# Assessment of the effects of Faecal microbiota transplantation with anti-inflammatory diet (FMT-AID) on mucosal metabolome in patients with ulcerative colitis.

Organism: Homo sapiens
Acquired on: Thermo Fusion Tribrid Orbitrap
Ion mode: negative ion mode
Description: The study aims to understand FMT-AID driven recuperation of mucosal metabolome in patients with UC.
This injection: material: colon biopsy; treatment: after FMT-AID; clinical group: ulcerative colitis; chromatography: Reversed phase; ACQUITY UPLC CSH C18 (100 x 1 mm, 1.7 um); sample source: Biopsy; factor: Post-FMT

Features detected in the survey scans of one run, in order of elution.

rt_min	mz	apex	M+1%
10.58	745.5522	3.1e4	54
10.58	846.5499	2.2e4	-
10.58	173.9261	2.2e4	-
10.58	790.5622	1.9e4	-
10.58	700.5317	1.7e4	-
10.58	89.5090	1.7e4	-
10.61	416.3392	6.6e4	-
10.61	377.2737	6.0e4	21
10.61	437.2920	6.0e4	-
10.61	372.3127	5.9e4	-
10.61	830.5941	5.3e4	45
10.61	854.5940	3.7e4	53
10.61	480.3011	2.2e4	-
10.61	659.5152	2.0e4	-
10.61	89.3984	1.7e4	-
10.61	310.9316	1.5e4	-
10.61	145.9236	1.3e4	-
10.63	503.2664	2.9e4	-
10.63	341.2702	1.2e4	-
10.66	305.1766	1.1e5	19
10.66	532.3035	9.9e4	-
10.66	546.3947	7.1e4	39
10.66	428.3393	4.8e4	-
10.66	564.2419	3.9e4	-
10.66	264.8373	3.3e4	-
10.66	384.1622	2.4e4	-
10.66	195.1392	1.6e4	-
10.66	335.2964	1.5e4	-
10.66	130.9466	1.4e4	-
10.69	418.3105	8.4e4	26
10.69	333.1847	7.4e4	-
10.69	405.1750	7.0e4	-
10.69	395.2450	4.8e4	-
10.69	792.7477	4.3e4	47
10.69	445.3293	3.5e4	-
10.69	656.3201	3.5e4	-
10.69	526.4495	2.0e4	-
10.69	143.0350	1.3e4	-
10.72	301.2391	1.1e5	20
10.72	500.3018	1.1e5	-
10.72	239.0601	9.0e4	-
10.72	447.3342	8.0e4	24
10.72	403.1647	6.4e4	-
10.72	592.2678	6.4e4	-
10.72	323.2211	5.8e4	-
10.72	442.1678	5.4e4	-
10.72	500.2520	4.6e4	-
10.72	594.3975	4.3e4	-
10.72	496.3430	3.6e4	-
10.72	576.2055	2.6e4	-
10.72	287.2235	2.4e4	-
10.72	353.1650	2.4e4	-
10.72	400.1570	2.3e4	-
10.72	476.3001	2.2e4	-
10.72	325.1959	2.1e4	-
10.72	311.2960	2.0e4	-
10.72	365.3434	1.7e4	-
10.75	293.1764	1.2e5	-
10.75	600.2053	9.7e4	32
10.75	544.2678	9.4e4	-
10.75	317.2130	6.5e4	-
10.75	494.3269	4.1e4	-
10.75	636.2549	4.0e4	-
10.75	558.2394	3.8e4	-
10.75	391.2093	2.9e4	-
10.75	125.0696	2.8e4	-
10.75	405.1604	2.5e4	-
10.75	385.1922	2.1e4	-
10.75	257.1399	1.5e4	-
10.75	369.2144	1.3e4	-
10.78	580.4963	1.4e5	36
10.78	436.3444	1.0e5	-
10.78	313.2391	1.0e5	-
10.78	243.1970	8.4e4	-
10.78	568.4965	7.5e4	34
10.78	391.2893	5.8e4	-
10.78	526.3161	4.6e4	-
10.78	325.1732	1.9e4	-
10.78	333.2808	1.8e4	-
10.80	747.4020	1.6e5	43
10.80	489.2621	6.8e4	-
10.80	464.2799	6.6e4	-
10.80	277.1234	1.1e4	-
10.83	333.2210	1.7e5	19
10.83	554.3844	1.2e5	30
10.83	581.5279	5.9e4	-
10.83	632.3199	5.2e4	-
10.83	519.2533	5.2e4	-
10.83	351.1871	2.5e4	-
10.83	504.3111	2.4e4	-
10.83	562.3898	2.2e4	-
10.83	89.3975	2.0e4	-
10.83	744.5663	2.0e4	-
10.83	369.3018	1.5e4	-
10.86	367.2474	7.7e4	-
10.86	709.4092	6.9e4	-
10.89	528.2749	1.8e5	-
10.89	594.2831	9.2e4	-
10.89	820.7790	3.7e4	-
10.89	423.2528	2.5e4	-
10.89	727.4198	2.4e4	-
10.89	335.2367	2.0e4	-
10.89	812.5843	1.6e4	-
10.89	227.1291	1.3e4	-
10.92	295.2285	1.3e5	-
10.92	329.2703	9.0e4	20
10.92	552.3323	4.9e4	-
10.92	566.5169	4.5e4	38
10.92	431.1960	4.0e4	-
10.92	567.5374	3.5e4	-
10.92	399.1854	3.0e4	-
10.92	650.4608	2.7e4	-
10.92	654.4426	1.9e4	-
10.92	608.5279	1.9e4	-
10.92	412.1933	1.8e4	-
10.92	433.1915	1.4e4	-
10.92	688.4014	1.2e4	-
10.94	209.0950	1.3e5	-
10.94	449.2684	7.4e4	22
10.94	275.1692	6.9e4	-
10.94	351.2525	6.9e4	18
10.94	570.4675	5.8e4	31
10.94	570.2833	3.7e4	-
10.94	666.4427	3.4e4	52
10.94	367.2322	3.2e4	-
10.94	381.1960	3.2e4	-
10.94	319.1920	2.0e4	-
10.94	585.4870	1.8e4	-
10.94	402.1645	1.8e4	-
10.94	598.5064	1.8e4	-
10.94	188.9865	1.5e4	-
10.94	385.3122	1.4e4	-
10.94	221.1315	1.1e4	-
10.97	490.3317	2.2e5	22
10.97	313.1650	1.5e5	-
10.97	772.5314	7.9e4	53
10.97	405.1748	5.9e4	-
10.97	373.2370	4.9e4	-
10.97	313.1761	4.8e4	-
10.97	764.5473	4.7e4	46
10.97	617.4189	4.5e4	47
10.97	667.4746	4.3e4	-
10.97	353.2012	3.7e4	-
10.97	597.4866	3.7e4	-
10.97	321.2206	3.1e4	-
10.97	602.4940	2.7e4	-
10.97	558.4671	2.5e4	-
10.97	299.1605	2.4e4	-
10.97	593.4805	2.3e4	-
10.97	736.4948	2.2e4	-
10.97	315.2544	1.9e4	-
10.97	615.4035	1.9e4	-
10.97	555.2742	1.7e4	-
10.97	183.0118	1.6e4	-
10.97	128.9596	1.3e4	-
10.97	653.3023	1.3e4	-
10.97	686.5148	1.3e4	-
11.00	742.5419	1.5e5	45
11.00	417.2421	1.3e5	-
11.00	483.2740	6.2e4	26
11.00	421.2277	5.7e4	-
11.00	764.5258	4.7e4	-
11.00	339.2543	2.8e4	-
11.00	337.1851	2.7e4	-
11.00	311.1608	2.5e4	-
11.00	531.2743	2.4e4	-
11.00	559.4748	2.3e4	-
11.00	434.2689	2.3e4	-
11.00	514.2787	1.8e4	-
11.00	157.0506	1.3e4	-
11.03	485.2822	1.7e5	25
11.03	585.5312	1.0e5	-
11.03	293.1800	9.0e4	-
11.03	512.3006	7.9e4	23
11.03	325.2387	7.1e4	-
11.03	480.3107	6.2e4	-
11.03	398.3286	5.5e4	-
11.03	581.2568	3.8e4	-
11.03	325.2753	2.2e4	-
11.03	359.0352	2.1e4	-
11.03	166.0146	1.9e4	-
11.03	412.3443	1.8e4	-
11.03	534.3204	1.6e4	-
11.03	629.5126	1.6e4	-
11.03	588.4780	1.5e4	-
11.03	199.0977	1.4e4	-
11.03	130.9413	1.4e4	-
11.03	553.4968	1.3e4	-
11.03	123.0087	1.3e4	-
11.03	180.0303	1.1e4	-
11.03	196.0252	1.0e4	-
11.06	608.3200	2.3e5	24
11.06	530.3035	1.4e5	-
11.06	590.3481	7.7e4	28
11.06	626.2782	5.2e4	-
11.06	422.2689	4.0e4	-
11.06	451.2840	2.4e4	-
11.09	494.3630	1.1e5	29
11.09	520.2673	7.9e4	-
11.09	578.2208	6.8e4	-
